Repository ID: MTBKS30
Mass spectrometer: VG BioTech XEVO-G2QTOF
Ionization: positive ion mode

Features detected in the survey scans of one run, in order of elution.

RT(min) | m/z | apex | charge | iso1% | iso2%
5.83 | 1092.501 | 1.3e3 | - | - | -
5.83 | 171.091 | 8.9e2 | - | - | -
5.83 | 1404.601 | 6.1e2 | - | - | -
5.83 | 441.297 | 1.6e3 | - | - | -
5.83 | 513.190 | 1.0e3 | 1 | 30 | -
5.83 | 1055.522 | 1.1e3 | - | - | -
5.83 | 1413.589 | 5.9e2 | - | - | -
5.83 | 416.224 | 5.9e2 | - | - | -
5.84 | 441.302 | 1.2e3 | - | - | -
5.84 | 265.156 | 1.1e3 | - | - | -
5.84 | 602.258 | 9.4e2 | - | - | -
5.84 | 1018.463 | 8.8e2 | - | - | -
5.84 | 1169.945 | 6.2e2 | - | - | -
5.84 | 1018.447 | 6.1e2 | 1 | 33 | 22
5.84 | 434.235 | 8.8e2 | - | - | -
5.84 | 301.179 | 1.7e3 | 1 | 29 | -
5.85 | 937.502 | 8.7e2 | - | - | -
5.85 | 630.296 | 6.3e2 | - | - | -
5.85 | 1154.479 | 5.7e2 | - | - | -
5.85 | 1092.515 | 1.6e3 | 1 | 22 | -
5.85 | 319.191 | 1.5e3 | 1 | 23 | -
5.85 | 551.211 | 5.8e2 | - | - | -
5.85 | 1115.426 | 7.8e2 | - | - | -
5.85 | 434.240 | 8.1e2 | - | - | -
5.85 | 1413.094 | 7.1e2 | - | - | -
5.85 | 1169.961 | 7.0e2 | 1 | 70 | -
5.85 | 551.221 | 6.0e2 | - | - | -
5.86 | 416.231 | 6.6e2 | - | - | -
5.86 | 171.093 | 6.4e2 | - | - | -
5.86 | 705.350 | 6.1e2 | - | - | -
5.86 | 504.294 | 5.5e2 | - | - | -
5.86 | 630.287 | 5.4e2 | - | - | -
5.86 | 955.535 | 6.1e2 | 1 | 70 | -
5.86 | 1035.497 | 1.5e3 | - | - | -
5.87 | 284.171 | 5.9e2 | - | - | -
5.87 | 574.293 | 1.1e3 | - | - | -
5.87 | 937.515 | 7.7e2 | - | - | -
5.87 | 453.261 | 8.2e2 | - | - | -
5.87 | 1154.479 | 5.9e2 | - | - | -
5.87 | 1074.497 | 1.6e3 | - | - | -
5.87 | 471.263 | 7.7e2 | - | - | -
5.87 | 575.289 | 5.9e2 | - | - | -
5.88 | 1135.453 | 8.5e2 | - | - | -
5.88 | 203.178 | 1.1e3 | 1 | 21 | -
5.88 | 265.159 | 1.6e3 | - | - | -
5.88 | 623.196 | 5.9e2 | - | - | -
5.88 | 453.266 | 1.1e3 | 1 | 36 | -
5.88 | 301.180 | 1.1e3 | - | - | -
5.89 | 1173.492 | 7.7e2 | - | - | -
5.89 | 574.282 | 1.5e3 | - | - | -
5.89 | 532.325 | 1.1e3 | - | - | -
5.89 | 267.173 | 9.2e2 | - | - | -
5.89 | 423.285 | 5.7e2 | - | - | -
5.89 | 1133.461 | 1.5e3 | 1 | 62 | 30
5.89 | 431.222 | 1.0e3 | - | - | -
5.89 | 1135.441 | 5.9e2 | 1 | 44 | -
5.89 | 471.272 | 1.5e3 | - | - | -
5.89 | 1017.459 | 6.6e2 | 1 | 58 | 36
5.90 | 452.254 | 1.0e3 | - | - | -
5.90 | 643.384 | 7.9e2 | 1 | 31 | -
5.90 | 1056.511 | 5.6e2 | - | - | -
5.90 | 602.267 | 9.8e2 | - | - | -
5.90 | 267.174 | 7.6e2 | - | - | -
5.90 | 467.241 | 9.9e2 | - | - | -
5.91 | 452.250 | 9.5e2 | - | - | -
5.91 | 1172.460 | 1.6e3 | - | - | -
5.91 | 1035.478 | 1.6e3 | - | - | -
5.91 | 532.209 | 9.2e2 | 1 | 26 | -
5.91 | 435.252 | 1.0e3 | - | - | -
5.91 | 1151.485 | 7.6e2 | - | - | -
5.92 | 453.259 | 1.3e3 | - | - | -
5.93 | 382.142 | 6.1e2 | - | - | -
5.93 | 327.194 | 5.4e2 | - | - | -
5.94 | 1091.531 | 6.8e2 | - | - | -
5.94 | 501.244 | 8.4e2 | 1 | 41 | -
5.94 | 265.153 | 6.5e2 | - | - | -
5.95 | 602.259 | 6.0e2 | - | - | -
5.95 | 261.221 | 5.6e2 | - | - | -
5.95 | 279.231 | 1.8e3 | - | - | -
5.96 | 485.251 | 1.1e3 | - | - | -
5.96 | 433.236 | 1.8e3 | 1 | 33 | 28
5.96 | 203.179 | 1.3e3 | - | - | -
5.96 | 532.323 | 6.8e2 | - | - | -
5.96 | 467.238 | 1.1e3 | - | - | -
5.96 | 602.269 | 5.7e2 | - | - | -
5.97 | 530.311 | 1.9e3 | - | - | -
5.97 | 201.164 | 5.6e2 | - | - | -
5.97 | 502.282 | 1.9e3 | - | - | -
5.97 | 435.253 | 5.7e2 | - | - | -
5.97 | 467.250 | 7.5e2 | - | - | -
5.97 | 574.283 | 5.8e2 | 1 | 34 | -
5.97 | 301.216 | 5.6e2 | - | - | -
5.98 | 485.245 | 6.4e2 | - | - | -
5.98 | 523.201 | 5.7e2 | - | - | -
5.98 | 523.209 | 5.5e2 | - | - | -
5.98 | 531.207 | 6.7e2 | - | - | -
5.98 | 601.290 | 5.9e2 | - | - | -
5.98 | 433.231 | 8.7e2 | - | - | -
5.99 | 423.285 | 1.5e3 | - | - | -
5.99 | 267.170 | 5.9e2 | - | - | -
